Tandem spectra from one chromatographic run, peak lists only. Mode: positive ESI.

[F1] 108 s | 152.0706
110.060 0.036, 124.022 0.010, 124.076 0.018, 134.060 0.012, 152.071 1.000

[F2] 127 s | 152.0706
110.060 0.035, 124.022 0.008, 124.076 0.013, 134.060 0.007, 152.072 1.000

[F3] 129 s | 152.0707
96.080 0.006, 110.060 0.043, 124.021 0.010, 124.076 0.017, 134.060 0.008, 152.072 1.000

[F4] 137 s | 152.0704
83.049 0.005, 110.060 0.033, 124.076 0.017, 134.060 0.008, 152.072 1.000

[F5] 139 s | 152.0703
96.081 0.005, 110.060 0.035, 124.076 0.014, 134.060 0.010, 152.071 1.000

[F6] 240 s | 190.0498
162.055 1.000, 190.050 0.787

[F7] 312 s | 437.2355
419.186 0.006, 437.235 1.000

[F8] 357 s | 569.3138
140.107 1.000

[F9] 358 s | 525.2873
122.072 1.000

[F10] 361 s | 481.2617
480.242 0.104, 481.262 1.000

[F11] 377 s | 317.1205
229.183 0.030, 230.186 0.006, 317.121 1.000

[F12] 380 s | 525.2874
507.242 1.000

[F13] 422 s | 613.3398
612.345 0.024, 613.217 0.055, 613.264 0.151, 613.365 1.000

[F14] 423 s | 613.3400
527.309 1.000

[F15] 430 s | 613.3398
122.071 1.000

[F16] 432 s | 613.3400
613.216 0.056, 613.262 0.107, 613.360 1.000, 613.464 0.029

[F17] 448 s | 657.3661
122.071 1.000

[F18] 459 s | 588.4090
588.293 0.063, 588.337 0.124, 588.431 1.000, 588.525 0.033

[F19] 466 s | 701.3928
701.241 0.055, 701.300 0.153, 701.424 1.000, 701.544 0.043

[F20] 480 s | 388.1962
95.085 0.471, 193.049 0.577, 255.085 0.458, 281.102 1.000, 342.175 0.375, 356.155 0.371, 360.183 0.452, 370.171 0.455

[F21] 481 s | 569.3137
122.071 1.000

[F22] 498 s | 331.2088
229.182 0.005, 331.210 1.000

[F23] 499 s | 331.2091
330.243 0.123, 331.209 1.000

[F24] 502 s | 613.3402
122.071 0.024, 613.341 1.000

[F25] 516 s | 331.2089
197.095 0.006, 201.091 0.005, 211.111 0.006, 225.127 0.005, 229.183 0.019, 230.188 0.007, 239.107 0.006, 243.138 0.006, 257.117 0.006, 257.154 0.005, 267.139 0.007, 271.098 0.006, 271.131 0.010, 285.148 0.007, 299.103 0.006, 299.143 0.007, 313.143 0.008, 331.212 1.000

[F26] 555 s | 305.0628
133.102 0.065, 145.101 0.080, 147.081 0.055, 157.102 0.066, 161.097 0.056, 171.117 0.068, 185.097 0.079, 189.091 0.074, 199.076 0.058, 199.111 0.103, 201.128 0.056, 203.071 0.062, 203.106 0.095, 213.092 0.061, 213.126 0.072, 215.108 0.054, 217.087 0.057, 217.122 0.092, 221.118 0.062, 227.106 0.120, 231.101 0.109, 231.137 0.073, 241.123 0.061, 245.083 0.074, 245.114 0.151, 245.151 0.080, 246.115 0.064, 259.132 0.170, 259.169 0.068, 260.105 0.076, 273.091 0.123, 273.122 0.065, 287.102 0.057, 287.132 0.078, 287.165 0.089, 305.066 1.000

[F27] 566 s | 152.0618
137.083 0.011, 152.062 1.000

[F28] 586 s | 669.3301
236.163 1.000

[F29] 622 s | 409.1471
95.085 0.043, 109.065 0.042, 119.085 0.057, 121.065 0.042, 135.080 0.045, 141.102 0.047, 147.080 0.046, 149.023 0.047, 149.096 0.049, 157.101 0.045, 161.096 0.042, 165.091 0.045, 173.096 0.046, 175.112 0.045, 193.049 0.086, 201.091 0.053, 211.112 0.049, 215.106 0.062, 219.102 0.042, 225.128 0.055, 229.087 0.049, 231.103 0.042, 239.106 0.051, 243.102 0.048, 245.117 0.053, 257.117 0.056, 271.135 0.048, 285.113 0.051, 285.150 0.045, 299.130 0.044, 313.145 0.049, 331.120 0.047, 331.157 0.052, 377.126 0.047, 391.182 0.054, 409.144 1.000

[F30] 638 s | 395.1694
84.081 0.209, 115.039 0.346, 121.065 0.167, 135.080 0.178, 137.060 0.167, 137.096 0.159, 149.024 0.181, 149.096 0.156, 175.075 0.161, 189.091 0.157, 193.049 0.528, 201.091 0.168, 215.108 0.172, 229.123 0.203, 237.076 0.590, 243.102 0.177, 257.118 0.285, 281.103 0.209, 317.142 0.163, 331.240 0.168, 395.168 1.000

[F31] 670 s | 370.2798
158.118 0.064, 229.183 0.048, 370.274 1.000

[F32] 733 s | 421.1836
149.023 0.214, 187.136 0.018, 189.055 0.044, 193.049 0.164, 207.065 0.061, 217.086 0.031, 261.113 0.019, 272.165 0.033, 305.068 0.028, 305.100 0.328, 306.102 0.039, 354.243 0.071, 421.187 1.000

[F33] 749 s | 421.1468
139.073 0.044, 149.023 0.296, 150.026 0.027, 171.005 0.021, 189.053 0.025, 193.050 0.209, 207.065 0.095, 217.085 0.034, 255.119 0.020, 255.157 0.079, 261.111 0.022, 305.064 1.000, 305.100 0.751, 306.067 0.130, 306.103 0.099

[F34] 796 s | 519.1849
107.085 0.024, 119.085 0.025, 133.028 0.024, 139.000 0.031, 149.023 0.756, 157.083 0.056, 189.054 0.210, 193.049 0.238, 207.065 0.349, 217.085 0.028, 227.052 0.027, 233.080 0.045, 255.084 0.379, 293.140 0.065, 295.117 0.196, 305.098 0.134, 323.153 0.030, 341.064 0.063, 353.161 0.041, 363.144 0.037, 385.094 0.025, 403.099 0.195, 421.190 0.023, 447.292 1.000, 448.295 0.054, 461.150 0.040

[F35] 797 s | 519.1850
133.029 0.030, 149.023 1.000, 157.085 0.048, 189.055 0.260, 193.049 0.358, 207.065 0.393, 227.053 0.035, 233.080 0.061, 255.085 0.393, 293.137 0.061, 295.117 0.315, 305.100 0.134, 341.066 0.074, 353.162 0.034, 359.079 0.031, 363.149 0.034, 403.099 0.208, 447.243 0.059, 447.292 0.725, 461.153 0.043

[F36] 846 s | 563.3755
149.024 0.688, 184.073 1.000, 193.050 0.793, 559.008 0.421

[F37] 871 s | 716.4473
115.074 0.140, 328.201 0.342, 370.252 0.139, 414.278 0.164, 416.254 1.000, 458.301 0.963, 459.312 0.304, 568.388 0.141, 586.403 0.555, 698.466 0.433, 699.466 0.212

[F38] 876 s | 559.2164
69.070 0.063, 133.028 0.073, 149.023 1.000, 150.026 0.075, 175.039 0.042, 177.054 0.027, 189.054 0.050, 193.049 0.547, 194.053 0.054, 199.075 0.200, 200.078 0.026, 217.086 0.234, 218.089 0.033, 255.086 0.119, 261.112 0.092, 281.102 0.126, 341.065 0.319, 342.068 0.060, 359.076 0.135, 360.078 0.029, 385.091 0.331, 386.094 0.073, 429.117 0.220, 430.121 0.062, 473.143 0.068

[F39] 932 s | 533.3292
149.024 1.000

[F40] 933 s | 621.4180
149.023 1.000, 184.074 0.679

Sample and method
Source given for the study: environmental samples
Acquired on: Q Exactive
Preparation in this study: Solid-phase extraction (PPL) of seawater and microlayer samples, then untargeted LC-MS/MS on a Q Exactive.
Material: total organic matter
Extract: solid-phase extraction (PPL)
Setting: seaspray mesocosm
Dataset: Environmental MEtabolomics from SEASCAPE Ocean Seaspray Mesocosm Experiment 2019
